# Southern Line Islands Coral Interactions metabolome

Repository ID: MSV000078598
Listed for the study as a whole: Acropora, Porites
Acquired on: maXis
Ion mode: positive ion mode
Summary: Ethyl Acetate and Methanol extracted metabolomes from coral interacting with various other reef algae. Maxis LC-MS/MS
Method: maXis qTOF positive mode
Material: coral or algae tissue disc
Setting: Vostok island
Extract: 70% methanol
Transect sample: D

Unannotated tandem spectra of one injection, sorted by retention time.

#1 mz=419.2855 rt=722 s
strong (>30%): 175.0279 233.0317 244.1382 289.1730 417.2568 417.3091
medium (5-30%): 109.0274 137.0968 201.1055 225.1067 264.1716 295.1501 317.1698 319.2219 333.1926 357.2755 373.1704 401.3031

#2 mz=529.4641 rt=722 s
strong (>30%): 158.9621 162.9980 168.0990 181.0829 190.9217 213.7597 226.9544 235.1267 294.9587 327.1506 335.1693 415.3451 494.3096 513.3625 527.3154 527.3695 527.4113 527.4442

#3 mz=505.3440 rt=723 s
strong (>30%): 151.1519 329.9832 353.1125 419.3060 438.2671 502.3643 503.2849 503.3330 503.3827
medium (5-30%): 107.0849 174.0842 186.0094 226.9535 254.2835 321.2027 359.2199 417.3317 447.3384

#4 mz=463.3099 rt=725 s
strong (>30%): 134.1006 137.1368 177.0883 188.0675 191.0269 195.0979 199.0941 256.2586 303.2307 333.1348 396.3464 444.3488 460.3019 461.0163 461.2403 461.3051 461.3213 461.3612

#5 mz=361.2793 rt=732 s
strong (>30%): 90.9753 158.9631 361.2796
medium (5-30%): 90.9931 121.0657 123.0976 160.9667 221.1262 245.0474 245.1315 268.3092 270.1608 276.1971 302.1359 314.2032 318.1776 358.3752 359.2097

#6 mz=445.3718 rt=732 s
strong (>30%): 156.0331 158.9621 165.0808 174.0162 174.9397 181.0482 206.1611 223.0957 233.1505 237.1180 259.1303 261.1913 291.1702 331.1953 335.1770 375.2415 389.2994 443.3463

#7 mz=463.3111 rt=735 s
strong (>30%): 85.1145 123.1129 191.0702 221.1141 235.1420 350.1559 460.4113 461.2658 461.2818 461.3689
medium (5-30%): 166.0948 171.0614 193.0799 233.0773 275.0865 281.1806 393.2301 393.3118

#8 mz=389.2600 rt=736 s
strong (>30%): 131.9633 147.1053 149.0234 193.0815 201.0975 209.0721 247.2052 283.1437 300.6712 320.2297 325.2139 329.1379 332.2005 333.1290 341.1725 371.2890 387.2411 387.2838

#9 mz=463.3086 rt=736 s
strong (>30%): 123.0436 157.0767 189.0803 191.0679 226.9534 277.1442 320.1941 395.1819 403.2337 403.2868 405.3061 415.3501 443.3624 443.4240 460.3520 461.2677 461.3182 461.3688

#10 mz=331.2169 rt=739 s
strong (>30%): 74.0575 92.0552 97.0675 123.0817 152.0408 163.0688 207.2076 240.2658 245.0776 248.8811 252.7612 255.1527 261.0778 264.1580 279.0480 316.1844 329.1960
medium (5-30%): 207.1761

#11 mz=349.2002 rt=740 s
strong (>30%): 123.0817 135.1181 136.1101 165.1237 175.0353 192.1304 193.1027 209.0884 231.1119 231.1361 271.8669 278.1942 289.1501 291.1488 292.1651 347.1857 347.2087 347.2487

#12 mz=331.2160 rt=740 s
strong (>30%): 331.2117
medium (5-30%): 111.0815 132.0883 137.0916 172.1037 175.0721 192.0641 193.0804 226.1552 240.2661 254.1140 273.1678 274.1456 275.1593 314.1948 317.1971 329.1469 329.1765

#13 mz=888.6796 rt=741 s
strong (>30%): 123.0396 167.0756 226.9506 270.9748 362.9547 430.9333 448.4566 449.2198 522.5914 523.5963 524.5975 591.2494 592.2561 608.2610 609.2582 610.2705 870.5689 886.6924

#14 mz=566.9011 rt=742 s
strong (>30%): 226.9511
medium (5-30%): 158.9631 261.0654 280.3000 282.3150 284.2910 285.2962 338.3869 352.1735 510.5617 520.5812 521.5959 563.3709 563.4980 564.3719 564.4609 564.5998 565.3624

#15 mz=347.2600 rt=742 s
strong (>30%): 119.0873 127.0437 148.1108 163.0843 192.0784 220.1089 242.2881 247.1326 259.0401 273.1482 273.1688 277.1434 277.1868 287.1484 291.1527 292.1600 315.1772 345.1422

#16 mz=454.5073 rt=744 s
strong (>30%): 226.2504 281.1532 451.2726 452.4806
medium (5-30%): 123.1170 135.0557 191.0285 212.1240 217.1069 221.1876 230.2458 235.1310 258.2842 271.1585 282.3124 337.1938 365.1917 385.3155

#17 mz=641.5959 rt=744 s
strong (>30%): 135.0048 201.1586 220.1203 223.1263 232.8942 264.1353 289.0978 309.0305 347.2042 350.7997 361.2809 411.2534 413.4075 626.3431 639.0922 639.4022 639.4163 639.5757

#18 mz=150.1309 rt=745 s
strong (>30%): 94.0654 106.0632 107.0556 119.0589 120.0818 121.0827 133.0751 134.0953 135.1028 135.1227
medium (5-30%): 132.0747 133.0554 135.0395 136.0985

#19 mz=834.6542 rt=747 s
strong (>30%): 226.9535 362.9304 430.9136 522.5972 523.5979
medium (5-30%): 101.0593 184.2114 206.1613 294.9372 295.9514 379.9097 390.2359 426.1069 431.9195 474.3427 508.5766 583.9025 831.5842

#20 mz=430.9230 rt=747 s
strong (>30%): 158.9653
medium (5-30%): 44.9112 105.0701 116.0558 125.0555 203.1010 221.8613 226.9527 237.1461 263.1609 287.0626 295.1580 348.2047 359.0131 363.1733 375.2012 429.2595 429.2942

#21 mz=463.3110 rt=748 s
strong (>30%): 463.3046
medium (5-30%): 125.0176 221.1120 235.1241 251.1201 309.1723 341.2133 350.3174 357.2504 377.2329 377.3002 397.2505 401.2968 405.2118 461.2585 461.2666 461.3147 461.3557

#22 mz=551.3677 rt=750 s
strong (>30%): 282.3150 283.3200 296.3311 418.2954 426.2543 481.2768 492.5487 548.6057 549.3643
medium (5-30%): 95.0857 113.1345 169.1536 181.1660 189.1221 249.0923 254.2795 489.3663 548.3726

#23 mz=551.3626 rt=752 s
strong (>30%): 492.5482 493.5521 549.3391 551.3578
medium (5-30%): 181.0907 225.1004 254.2814 255.2908 282.3185 380.4441 486.3936 490.5373 506.5702 508.5493 537.3927 548.3786 548.4919 549.4301

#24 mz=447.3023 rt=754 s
strong (>30%): 107.9681 135.0069 178.9903 188.9269 207.1299 241.0991 252.1379 259.0201 286.3257 292.8284 321.1389 341.1944 357.2552 389.2631 432.8191 445.2482 445.2847 445.3651

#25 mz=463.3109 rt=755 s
strong (>30%): 109.0293 127.0345 191.0891 193.0780 292.1346 379.2491 401.2238 403.2754 445.2492 460.3571 461.2786 461.3344
medium (5-30%): 109.0687 207.0989 208.0739 226.9614 268.7421 271.1325

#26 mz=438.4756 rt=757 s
strong (>30%): 139.0708 179.1038 186.1859 203.1798 219.1270 233.1078 234.1239 237.1516 242.0561 249.1056 264.1426 299.1576 303.0844 307.1450 337.2351 371.1618 374.3089 436.2814

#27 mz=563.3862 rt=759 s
strong (>30%): 226.9510
medium (5-30%): 158.9637 197.1125 237.1135 254.2806 268.2989 279.1957 282.3130 284.2892 291.0925 333.2780 433.3313 520.5666 560.2921 560.4899 561.3227 561.3726 561.4108

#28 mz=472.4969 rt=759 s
strong (>30%): 119.0942 135.0054 138.0963 163.1281 171.0410 172.0838 172.1158 219.1362 226.9503 235.1059 235.1273 256.2042 289.0417 315.1251 339.1664 385.3096 431.2829 467.8459

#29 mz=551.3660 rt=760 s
strong (>30%): 158.9632 195.0418 221.0746 238.1491 239.1330 252.1395 306.1870 319.2298 339.2049 363.2483 367.2067 492.5496 493.5594 548.3380 548.5831 548.8625 549.2891 549.3454

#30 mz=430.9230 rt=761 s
strong (>30%): 158.9637 226.9514
medium (5-30%): 133.0877 177.1642 192.1140 231.1846 236.1283 296.0563 317.9850 319.1323 319.1914 343.1849 371.3045 373.2255 401.2689 429.2216 429.2960 429.3096

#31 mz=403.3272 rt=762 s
strong (>30%): 138.0677 193.1222 195.0909 207.1389 209.0856 211.0934 276.1698 283.2698 302.1695 303.1945 333.1676 343.2067 345.2571 349.2062 401.1533 401.1861 401.2625 401.2924

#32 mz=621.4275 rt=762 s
strong (>30%): 158.9650 166.0689 203.1821 216.9221 226.9524 323.2164 370.3637 393.2084 434.3119 508.5435 521.6089 522.5831 564.3768 584.9010 618.4796 619.3960 619.4739 619.8974

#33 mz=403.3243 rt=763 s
strong (>30%): 158.9638 387.2456 401.3028 403.3198
medium (5-30%): 115.0799 123.0440 153.0567 186.1913 245.1129 256.3060 269.0270 273.1231 291.2281 304.2258 315.2062 345.1394 350.0746 357.2358

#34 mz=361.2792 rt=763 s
strong (>30%): 90.9771 113.0605 123.0403 158.9653 171.0982 188.9116 191.0871 205.0796 226.9496 229.1142 242.1338 253.0440 261.1753 297.1371 305.1325 305.2299 343.2046 359.2655

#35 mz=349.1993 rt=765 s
strong (>30%): 121.1035 149.0166 187.8879 193.0878 194.0486 199.0993 218.1805 224.1117 224.8751 231.0412 253.1052 289.1374 291.1172 293.2197 300.7896 305.1129 305.1442 347.2258

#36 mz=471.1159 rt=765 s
strong (>30%): 116.0520 130.1614 138.0921 161.0988 172.1156 226.9842 240.2698 254.2801 258.2736 361.1780 361.2385 369.2184 380.1983 401.2321 415.3655 427.4037 468.5145 469.2476

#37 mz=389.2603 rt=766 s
strong (>30%): 113.0947 123.0472 131.9635 166.0880 183.1760 196.1025 205.0903 249.0742 249.1057 253.1459 275.1306 277.1385 304.1813 319.1876 347.1879 373.2322 387.2409 387.2800

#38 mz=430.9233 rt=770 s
strong (>30%): 158.9649 226.9513 371.1739 373.3113 429.2531 429.2950 429.3273
medium (5-30%): 90.9785 109.0629 207.0940 217.1079 230.0069 257.1352 362.1229 371.2199 371.2506 375.3205 399.2477

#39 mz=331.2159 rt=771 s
strong (>30%): 78.9420 109.1025 163.0723 184.1982 216.1678 217.1228 226.1447 229.0964 232.1673 233.0871 233.1175 243.1262 274.2397 275.1303 275.1534 305.1573 314.2427 329.1996

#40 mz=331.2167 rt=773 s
strong (>30%): 97.0718 103.9509 121.9609 123.0470 141.0898 236.1202 243.1570 257.1353 260.1376 274.1571 275.1631 276.0585 295.3628 329.1846
medium (5-30%): 144.9144 218.1327

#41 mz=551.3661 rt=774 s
strong (>30%): 254.2857 282.3179 508.5451 549.3071
medium (5-30%): 251.1734 278.1681 291.1536 310.3209 329.1560 379.1693 380.2824 464.5101 492.5519 493.5522 509.5471 517.3351 548.3483 549.3627

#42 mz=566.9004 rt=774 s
strong (>30%): 158.9638 226.9506
medium (5-30%): 159.9655 254.2765 268.2963 282.3151 283.3191 284.2883 362.9221 478.5511 510.5566 530.5330 563.3311 563.3752 564.3784 564.8228 565.2702 565.3664

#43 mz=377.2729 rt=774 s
strong (>30%): 123.0805 146.9794 151.0415 179.0663 180.1546 207.0975 207.1335 208.0770 255.0610 291.1629 307.1446 313.3037 317.1802 350.7407 358.3406 361.1946 375.2456
medium (5-30%): 175.0357

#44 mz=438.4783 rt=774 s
strong (>30%): 139.0706 144.1053 151.1491 158.9677 201.1054 209.0735 233.9043 251.1411 263.2018 269.2027 305.0414 329.2344 351.1779 371.1629 373.7772 435.2489 436.2448 436.2766

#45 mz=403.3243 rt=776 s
strong (>30%): 83.9451 132.9913 149.0957 151.1098 189.1298 263.1950 275.1587 277.1398 277.1628 283.1693 291.2135 313.2007 316.2023 343.2365 347.1783 361.2072 369.2041 401.2416

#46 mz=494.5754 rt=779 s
strong (>30%): 158.9660 164.0776 172.1177 177.0881 196.0688 226.9527 237.1152 242.2888 307.1501 311.1874 375.3306 429.1197 478.4828 491.3008 491.3560 491.4107 492.2855 492.3269

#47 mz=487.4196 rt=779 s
strong (>30%): 136.0109 158.9614 193.0539 302.1570 331.1450 333.1690 339.1682 345.1765 420.2067 433.2733 484.3125 485.2372 485.2856 485.3908
medium (5-30%): 243.1229 263.1606 349.2374 398.2105

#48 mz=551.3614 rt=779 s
strong (>30%): 508.5444 551.3571
medium (5-30%): 109.0983 161.0174 197.1348 205.1152 254.2839 266.2855 359.0503 393.2219 423.2196 464.5226 489.4420 492.5454 493.5486 548.3565 549.3436 549.6208

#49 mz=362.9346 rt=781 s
strong (>30%): 158.9644 226.9520 361.2354 361.2707
medium (5-30%): 116.9922 133.0720 141.0966 189.0509 193.0813 206.0839 207.0994 233.1170 247.1267 251.1446 303.1553 307.2357 343.1744 360.2559

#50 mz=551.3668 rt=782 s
strong (>30%): 254.2876 279.1587 281.0941 283.3242 508.5406 509.5552 548.8094 549.3918 549.4445 551.3586
medium (5-30%): 267.2571 464.5190 470.8591 493.5496 514.8069 537.4214 549.2820 549.3499

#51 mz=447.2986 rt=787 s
strong (>30%): 445.2666 447.2922
medium (5-30%): 123.0465 158.9621 188.9811 195.9956 206.1234 242.9234 271.1556 277.1366 277.1731 279.1931 335.1907 385.3433 389.2387 445.2288 445.2465 445.3568

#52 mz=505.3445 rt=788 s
strong (>30%): 121.0960 137.0593 247.2075 256.2683 284.2959 295.1394 339.2549 353.2460 371.8785 415.4054 438.7992 443.2966 445.3943 502.3506 502.4680 503.2925 503.3900 503.4221

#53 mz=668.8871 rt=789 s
strong (>30%): 158.9639 226.9520 242.9218 259.9191 309.1786 362.9279 430.9153 498.9025 566.8870 665.4904
medium (5-30%): 193.0841 294.9416 390.9908 397.0393 411.7515 431.9026 655.8472 666.5308

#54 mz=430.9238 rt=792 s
strong (>30%): 158.9638 226.9523
medium (5-30%): 133.8378 134.0981 167.1048 176.9901 185.1283 206.9536 227.0312 232.1458 249.1051 293.1469 294.0507 311.2937 359.0879 362.2062 371.2784 429.1828

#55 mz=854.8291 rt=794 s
strong (>30%): 122.9254 226.9520 235.9823 288.9240 304.8941 308.8742 380.8897 446.8900 492.8908 502.8562 517.8282 524.6122 650.8718 780.9297 788.5436 851.0889 851.4838 853.3025

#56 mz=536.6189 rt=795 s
strong (>30%): 135.1140 139.0732 149.1302 158.9630 193.0869 197.1542 206.9163 241.2055 258.8229 336.8553 353.1796 358.8916 389.1473 425.1663 433.3143 438.1210 487.1897 536.6148

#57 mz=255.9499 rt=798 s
strong (>30%): 100.9254 140.9207 158.9294
medium (5-30%): 96.9294 109.1004 112.9337 121.9654 123.0978 124.9374 129.0734 152.9264 158.0712 165.0453 176.9320 183.8525 195.0307 233.0415 248.9201

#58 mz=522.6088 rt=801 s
strong (>30%): 522.6011
medium (5-30%): 185.1094 233.0990 249.0989 263.1218 268.2964 277.9300 366.8688 368.4564 370.8442 381.1249 381.2493 383.1559 386.4667 397.4204 412.8389 438.9382 519.3741

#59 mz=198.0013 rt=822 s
strong (>30%): 46.9982 89.9443 95.0819 106.9922 116.9736 120.9530 122.9440 124.9573 129.0235 138.9555 140.9562 156.9659 163.0008 169.0787 174.9773 192.9874 194.9193 194.9916

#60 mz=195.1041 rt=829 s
strong (>30%): 96.9992 104.9658 116.9388 117.9501 118.9096 120.9550 122.9718 130.9067 134.9360 136.0294 138.9534 154.9090 156.9637 167.9677 174.9836
medium (5-30%): 125.0396 156.9295 175.1019
